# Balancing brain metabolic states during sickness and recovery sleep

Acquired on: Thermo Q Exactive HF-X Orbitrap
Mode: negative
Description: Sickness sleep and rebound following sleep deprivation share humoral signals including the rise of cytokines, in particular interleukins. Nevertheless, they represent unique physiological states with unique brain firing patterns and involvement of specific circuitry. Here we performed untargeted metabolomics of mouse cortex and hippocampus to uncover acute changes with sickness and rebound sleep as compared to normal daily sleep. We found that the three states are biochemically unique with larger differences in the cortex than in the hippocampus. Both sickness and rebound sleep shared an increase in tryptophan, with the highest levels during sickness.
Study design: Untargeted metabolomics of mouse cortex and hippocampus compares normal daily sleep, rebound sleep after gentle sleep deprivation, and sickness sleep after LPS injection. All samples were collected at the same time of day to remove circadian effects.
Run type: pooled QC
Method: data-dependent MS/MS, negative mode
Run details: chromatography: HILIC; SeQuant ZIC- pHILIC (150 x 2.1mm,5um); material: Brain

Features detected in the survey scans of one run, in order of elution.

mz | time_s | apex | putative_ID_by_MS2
94.9805 | 27 | 9.4e6 |
166.0542 | 29 | 1.0e7 |
166.0542 | 33 | 1.0e7 |
94.9805 | 34 | 9.2e6 |
94.9805 | 39 | 9.0e6 |
94.9805 | 40 | 9.2e6 |
166.0542 | 45 | 1.0e7 |
91.0220 | 50 | 6.2e6 |
166.0542 | 55 | 1.1e7 |
94.9806 | 59 | 9.8e6 |
166.0542 | 60 | 1.1e7 |
94.9805 | 63 | 9.7e6 |
91.0220 | 63 | 6.3e6 |
325.1841 | 75 | 3.9e7 |
339.1997 | 75 | 2.0e7 |
256.2362 | 75 | 7.1e6 |
392.9766 | 75 | 7.1e6 |
311.1685 | 76 | 4.2e7 | C17H27O3S-
265.1478 | 76 | 3.0e7 | C12H25O4S-
297.1529 | 77 | 1.7e7 | C16H25O3S-
834.5305 | 77 | 8.6e6 | PS 40:6, C46H78NO10P [M-H]-
333.2563 | 77 | 6.8e6 | C18H38O3P-
327.2328 | 77 | 1.3e7 | C22H31O2-
303.2328 | 78 | 1.9e8 | C20H31O2-
281.2486 | 78 | 4.6e7 |
695.4284 | 84 | 2.0e7 | Antioxidant 697, C40H60N2O8 [M-H]-
94.9805 | 86 | 7.8e6 |
70.8168 | 86 | 7.6e6 |
157.1233 | 86 | 8.8e6 |
419.2931 | 87 | 9.6e6 |
449.3037 | 87 | 7.2e6 | C23H46O6P-
283.2733 | 87 | 7.0e6 |
357.3009 | 88 | 8.7e6 | C21H41O4-
283.2641 | 89 | 1.1e9 |
255.2329 | 89 | 1.7e8 |
70.8169 | 89 | 9.0e6 |
70.8175 | 89 | 8.6e6 |
279.1240 | 90 | 8.2e6 |
282.2804 | 91 | 1.3e8 |
413.1968 | 91 | 7.1e6 |
283.2808 | 95 | 2.0e7 |
254.2489 | 95 | 8.8e6 |
94.9805 | 100 | 8.7e6 |
116.9284 | 101 | 1.8e7 |
115.0763 | 102 | 8.0e6 |
94.9805 | 104 | 9.2e6 |
116.9285 | 107 | 2.1e7 |
556.3257 | 107 | 1.1e7 |
409.2360 | 107 | 9.8e6 |
218.1033 | 109 | 1.4e7 | pantothenic acid, C9H17NO5 [M-H]-
117.0556 | 109 | 6.2e6 |
166.0543 | 110 | 1.5e7 |
149.0008 | 110 | 1.4e7 |
94.9806 | 112 | 9.9e6 |
116.9284 | 113 | 3.9e7 |
166.0542 | 113 | 1.7e7 |
89.0244 | 113 | 7.3e6 |
89.0244 | 116 | 1.4e7 |
94.9806 | 116 | 9.4e6 |
194.9057 | 117 | 6.9e6 |
116.9284 | 117 | 5.9e7 |
75.0087 | 119 | 2.3e8 |
75.0086 | 121 | 3.6e8 |
75.0087 | 122 | 4.2e8 |
91.0220 | 122 | 7.3e6 |
116.9284 | 124 | 7.6e7 |
75.0086 | 125 | 6.0e8 |
216.8536 | 126 | 1.2e7 |
75.0086 | 126 | 6.5e8 |
117.9285 | 126 | 9.1e6 |
75.0087 | 127 | 6.2e8 |
75.0087 | 130 | 6.9e8 |
116.9284 | 130 | 8.0e7 |
75.0087 | 132 | 6.7e8 |
75.0087 | 133 | 6.6e8 |
75.0087 | 134 | 6.7e8 |
94.9805 | 135 | 7.8e6 |
75.0087 | 136 | 6.3e8 |
91.0220 | 137 | 6.8e6 |
75.0140 | 138 | 6.2e6 |
117.9286 | 138 | 8.0e6 |
75.0087 | 139 | 6.4e8 |
91.0220 | 141 | 6.6e6 |
75.0087 | 141 | 5.6e8 |
116.9284 | 143 | 7.6e7 |
149.0007 | 144 | 1.2e7 |
106.0409 | 144 | 6.2e6 |
75.0033 | 145 | 6.2e6 |
91.0219 | 146 | 6.5e6 |
75.0086 | 146 | 5.6e8 |
75.0086 | 150 | 4.2e8 |
91.0220 | 150 | 6.9e6 |
75.0086 | 151 | 4.1e8 |
116.9284 | 151 | 9.9e7 |
75.0087 | 152 | 3.6e8 |
76.0120 | 152 | 9.8e6 |
116.9285 | 153 | 1.1e8 |
91.0220 | 153 | 6.9e6 |
75.0087 | 154 | 3.5e8 |
94.9805 | 158 | 1.0e7 |
106.0410 | 159 | 2.4e7 |
116.9284 | 159 | 1.6e8 |
89.0243 | 160 | 6.2e6 |
106.0410 | 162 | 6.8e7 |
117.9285 | 162 | 1.9e7 |
83.0250 | 162 | 1.0e7 | C3H3N2O-
166.0542 | 163 | 7.3e6 |
75.0087 | 164 | 1.5e8 |
106.0409 | 165 | 4.3e7 |
107.0362 | 166 | 6.6e6 |
75.0087 | 167 | 9.6e7 |
117.9285 | 168 | 2.2e7 |
166.0542 | 168 | 8.1e6 |
116.9284 | 170 | 1.9e8 |
106.0410 | 170 | 8.1e7 |
107.0362 | 170 | 8.2e6 |
166.0542 | 171 | 8.2e6 |
114.9341 | 172 | 9.9e6 |
116.9284 | 173 | 1.9e8 |
237.1244 | 175 | 1.2e7 |
89.0244 | 175 | 1.2e7 |
83.0250 | 175 | 1.1e7 |
109.0406 | 175 | 6.2e6 | C5H5N2O-
116.9284 | 176 | 1.5e8 |
82.9541 | 177 | 5.8e7 |
84.9512 | 177 | 2.2e7 |
71.0138 | 177 | 1.8e7 |
121.0295 | 177 | 1.3e7 |
110.9757 | 177 | 7.2e6 |
103.0400 | 177 | 3.7e7 | C4H7O3-
264.1369 | 177 | 2.3e7 | C11H23NO4P-
85.0295 | 177 | 2.2e7 |
87.0450 | 177 | 1.4e7 |
122.0439 | 177 | 1.1e7 |
88.0120 | 177 | 1.1e7 |
129.0192 | 177 | 1.0e7 | C5H5O4-
73.0294 | 177 | 7.2e6 |
123.0562 | 177 | 6.9e6 | C6H7N2O-
113.0356 | 177 | 6.4e6 |
125.0355 | 178 | 9.6e6 |
94.9805 | 179 | 1.2e7 |
89.0243 | 180 | 8.5e7 |
89.0243 | 180 | 1.1e8 |
91.0220 | 181 | 6.5e6 |
89.0244 | 183 | 1.7e8 |
89.0244 | 185 | 2.2e8 |
166.0542 | 185 | 1.1e7 |
91.0219 | 185 | 6.7e6 |
89.0243 | 186 | 2.7e8 |
94.9805 | 186 | 1.4e7 |
89.0243 | 187 | 2.8e8 |
89.0244 | 188 | 3.0e8 |
166.0542 | 188 | 1.0e7 |
89.0243 | 191 | 4.0e8 |
218.1033 | 191 | 1.4e7 | pantothenic acid, C9H17NO5 [M-H]-
89.0244 | 192 | 4.0e8 |
89.0243 | 194 | 4.5e8 |
89.0243 | 196 | 4.9e8 |
89.0243 | 197 | 5.3e8 |
116.9284 | 198 | 3.9e7 |
89.0243 | 200 | 6.1e8 |
116.9284 | 200 | 3.9e7 |
89.0243 | 202 | 6.6e8 |
166.0542 | 202 | 9.3e6 |
89.0172 | 204 | 6.8e6 |
89.0310 | 204 | 6.1e6 |
89.0243 | 206 | 9.7e8 |
90.0275 | 206 | 3.7e7 |
116.9285 | 208 | 3.3e7 |
89.0243 | 209 | 1.3e9 |
89.0243 | 211 | 1.3e9 |
89.0243 | 213 | 1.4e9 |
106.0409 | 213 | 6.4e6 |
89.0243 | 215 | 1.6e9 |
90.0275 | 215 | 6.0e7 |
187.0418 | 216 | 1.2e7 |
89.0243 | 217 | 1.5e9 |
91.0284 | 218 | 1.2e7 |
89.0307 | 219 | 9.8e6 |
90.0277 | 220 | 4.3e7 |
89.0174 | 220 | 1.2e7 |
116.9284 | 223 | 4.0e7 |
166.0542 | 223 | 9.6e6 |
91.0219 | 223 | 6.8e6 |
89.0243 | 224 | 5.5e8 |
181.0505 | 224 | 6.1e6 |
89.0244 | 226 | 4.0e8 |
89.0243 | 227 | 3.1e8 |
89.0243 | 229 | 2.7e8 |
116.9284 | 229 | 4.1e7 |
91.0219 | 229 | 6.3e6 |
134.0471 | 230 | 1.1e7 |
166.0542 | 230 | 1.0e7 |
116.9285 | 230 | 4.1e7 |
94.9805 | 230 | 1.4e7 |
89.0244 | 232 | 9.2e7 |
134.0471 | 235 | 3.6e7 |
94.9805 | 235 | 1.3e7 |
91.0220 | 235 | 6.4e6 |
116.9284 | 236 | 4.2e7 |
166.0542 | 236 | 1.0e7 |
89.0244 | 237 | 4.0e7 |
134.0471 | 241 | 8.9e7 | C5H4N5-
134.0471 | 243 | 1.1e8 | C5H4N5-
166.0542 | 243 | 1.0e7 |
266.0894 | 244 | 7.5e6 |
94.9805 | 247 | 1.4e7 |
91.0220 | 247 | 6.6e6 |
116.9284 | 248 | 4.5e7 |
106.0409 | 249 | 8.7e6 |
134.0471 | 252 | 6.8e7 | C5H4N5-
94.9805 | 252 | 1.3e7 |
166.0542 | 253 | 1.0e7 |
91.0220 | 254 | 6.1e6 |
134.0472 | 257 | 2.9e7 | C5H4N5-
116.9284 | 259 | 4.5e7 |
94.9805 | 263 | 1.4e7 |
135.0662 | 263 | 1.1e7 | C5H11O4-
106.0410 | 263 | 8.4e6 |
116.9284 | 264 | 4.5e7 |
166.0542 | 265 | 1.1e7 |
106.0410 | 266 | 9.5e6 |
116.9285 | 270 | 5.3e7 |
91.0400 | 270 | 9.1e6 |
117.9285 | 270 | 6.9e6 |
135.0662 | 271 | 1.1e8 | C5H11O4-
106.0410 | 271 | 6.1e6 |
116.9284 | 272 | 6.1e7 |
94.9806 | 272 | 1.4e7 |
166.0542 | 276 | 1.1e7 |
116.9285 | 276 | 6.3e7 |
124.9913 | 276 | 2.1e7 |
234.9915 | 276 | 1.5e7 |
117.9286 | 276 | 7.7e6 |
87.0451 | 277 | 8.9e6 | C4H7O2-
135.0662 | 278 | 1.5e8 | C5H11O4-
116.9285 | 279 | 6.0e7 |
124.9913 | 279 | 3.7e7 |
94.9806 | 280 | 1.5e7 |
116.9285 | 281 | 6.2e7 |
128.0353 | 281 | 8.0e6 |
135.0662 | 283 | 1.4e8 | C5H11O4-
124.9912 | 284 | 3.8e7 |
128.0352 | 285 | 7.7e6 |
111.0199 | 286 | 7.1e6 |
135.0662 | 288 | 6.3e7 |
94.9806 | 291 | 1.4e7 |
243.0621 | 291 | 1.4e7 |
166.0542 | 291 | 9.8e6 |
111.0199 | 291 | 9.2e6 |
94.9805 | 292 | 1.4e7 |
116.9284 | 295 | 4.8e7 |
103.0148 | 298 | 6.7e6 |
117.9285 | 298 | 6.2e6 |
116.9284 | 299 | 5.3e7 |
116.9284 | 302 | 5.1e7 |
94.9805 | 302 | 1.4e7 |
135.0311 | 304 | 8.2e6 |
116.9285 | 305 | 4.8e7 |
94.9805 | 309 | 1.4e7 |
174.0987 | 310 | 1.6e7 |
164.0716 | 310 | 1.2e7 | C9H11NO2 [M-H]-
174.0988 | 314 | 1.6e7 |
116.9284 | 315 | 4.6e7 |
166.0542 | 319 | 1.0e7 |
94.9805 | 322 | 1.5e7 |
116.9284 | 327 | 4.8e7 |
94.9805 | 327 | 1.5e7 |
116.9285 | 339 | 4.9e7 |
116.9286 | 341 | 5.0e7 |
116.9285 | 343 | 5.2e7 |
94.9806 | 344 | 1.5e7 |
94.9806 | 346 | 1.5e7 |
116.9285 | 352 | 5.8e7 |
166.0543 | 352 | 1.2e7 |
129.0193 | 352 | 6.8e6 | C5H5O4-
130.0873 | 353 | 7.2e6 | C6H12NO2-
117.9286 | 353 | 6.5e6 |
94.9806 | 354 | 1.6e7 |
130.0873 | 356 | 1.2e7 | C6H12NO2-
137.1045 | 356 | 9.4e6 |
116.9285 | 358 | 6.0e7 |
129.0193 | 358 | 7.3e6 | C5H5O4-
130.0872 | 360 | 1.4e7 |
137.1044 | 361 | 1.2e7 |
166.0543 | 361 | 1.2e7 |
94.9806 | 363 | 1.7e7 |
117.9285 | 365 | 7.2e6 |
166.0542 | 368 | 1.2e7 |
199.0376 | 369 | 6.4e6 | C5H12O6P-
116.9284 | 370 | 6.1e7 |
94.9805 | 370 | 1.8e7 |
216.8537 | 372 | 6.7e6 |
117.9285 | 372 | 7.2e6 |
267.0734 | 379 | 2.7e7 |
129.0192 | 380 | 8.0e6 | C5H5O4-
94.9805 | 383 | 2.0e7 |
116.9284 | 383 | 5.8e7 |
194.9057 | 385 | 6.4e6 |
129.0192 | 389 | 7.5e6 | C5H5O4-
134.8945 | 390 | 2.1e7 |
194.9057 | 390 | 7.0e6 |
136.8916 | 391 | 1.1e7 |
94.9805 | 392 | 2.1e7 |
134.8946 | 393 | 4.7e7 |
134.8946 | 397 | 8.0e7 |
136.8916 | 397 | 3.2e7 |
96.9697 | 398 | 9.5e6 |
135.8946 | 400 | 1.1e7 |
134.8946 | 400 | 1.2e8 |
94.9805 | 400 | 2.0e7 |
96.9696 | 400 | 1.5e7 |
136.8916 | 402 | 4.2e7 |
116.9284 | 403 | 2.9e7 |
94.9805 | 403 | 2.1e7 |
96.9697 | 405 | 2.1e7 |
96.9696 | 406 | 2.2e7 |
94.9805 | 406 | 1.9e7 |
136.8915 | 407 | 6.0e7 |
96.9696 | 411 | 3.7e7 |
134.8946 | 415 | 1.8e8 |
96.9697 | 415 | 4.3e7 |
135.8946 | 415 | 2.0e7 |
98.9667 | 415 | 1.8e7 |
132.9002 | 415 | 9.0e6 |
166.0542 | 415 | 7.9e6 |
135.0298 | 416 | 1.3e7 |
94.9806 | 418 | 1.8e7 |
96.9697 | 419 | 4.9e7 |
129.0193 | 420 | 8.3e6 | C5H5O4-
94.9806 | 422 | 1.8e7 |
116.9285 | 422 | 1.6e7 |
134.8946 | 423 | 1.7e8 |
94.9805 | 424 | 1.8e7 |
96.9697 | 424 | 6.2e7 |
226.9963 | 426 | 2.1e7 |
191.0196 | 426 | 1.1e7 |
137.8916 | 426 | 7.0e6 |
136.8915 | 427 | 6.4e7 |
96.9697 | 427 | 5.9e7 |
129.0192 | 427 | 9.7e6 | C5H5O4-
136.8916 | 429 | 4.8e7 |
94.9805 | 430 | 1.9e7 |
116.9284 | 430 | 2.5e7 |
94.9805 | 431 | 2.0e7 |
116.9284 | 435 | 3.1e7 |
94.9805 | 435 | 2.1e7 |
116.9284 | 436 | 3.0e7 |
96.9696 | 438 | 1.0e7 |
129.0192 | 442 | 1.1e7 | C5H5O4-
166.0541 | 442 | 1.4e7 |
136.8916 | 442 | 1.1e7 |
191.0196 | 442 | 9.2e6 | C6H7O7-
94.9805 | 446 | 2.0e7 |
116.9284 | 447 | 2.9e7 |
129.0192 | 447 | 1.1e7 | C5H5O4-
194.9056 | 448 | 8.4e6 |
116.9284 | 449 | 2.8e7 |
94.9805 | 450 | 2.0e7 |
116.9284 | 451 | 2.9e7 |
94.9805 | 455 | 1.9e7 |
116.9284 | 457 | 2.5e7 |
191.0196 | 461 | 9.9e6 | C6H7O7-
94.9805 | 462 | 2.0e7 |
180.0665 | 462 | 8.6e6 |
245.0429 | 462 | 1.6e7 | C6H14O8P-
129.0192 | 462 | 1.1e7 | C5H5O4-
182.0731 | 463 | 8.1e6 |
190.0937 | 464 | 9.6e6 |
129.0192 | 468 | 1.2e7 | C5H5O4-
166.0541 | 468 | 1.0e7 |
116.9284 | 473 | 2.6e7 |
129.0192 | 473 | 1.1e7 | C5H5O4-
194.9057 | 474 | 8.2e6 |
129.0192 | 475 | 1.1e7 | C5H5O4-
129.0192 | 481 | 1.1e7 | C5H5O4-
308.0985 | 486 | 1.5e7 |
94.9805 | 487 | 1.8e7 |
175.0246 | 492 | 2.0e7 |
147.0297 | 492 | 7.4e6 | C5H7O5-
116.9284 | 493 | 2.0e7 |
129.0192 | 495 | 1.2e7 | C5H5O4-
87.0086 | 498 | 1.0e7 |
176.0278 | 499 | 1.5e7 |
147.0297 | 499 | 8.7e6 | C5H7O5-
191.0196 | 500 | 1.1e7 |
147.0297 | 502 | 8.7e6 | C5H7O5-
175.0245 | 503 | 3.2e8 |
87.0086 | 503 | 1.5e7 |
174.0170 | 503 | 9.8e6 |
351.0566 | 503 | 7.2e6 | C12H15O12-
367.0514 | 503 | 6.4e6 | C12H15O13-
359.0425 | 504 | 6.5e6 |
124.0071 | 506 | 2.9e8 |
126.0029 | 506 | 1.5e7 |
94.9805 | 509 | 1.7e7 |
124.0071 | 510 | 9.1e8 |
79.9573 | 510 | 1.4e7 |
79.9572 | 512 | 1.5e7 |
124.0048 | 512 | 8.0e6 |
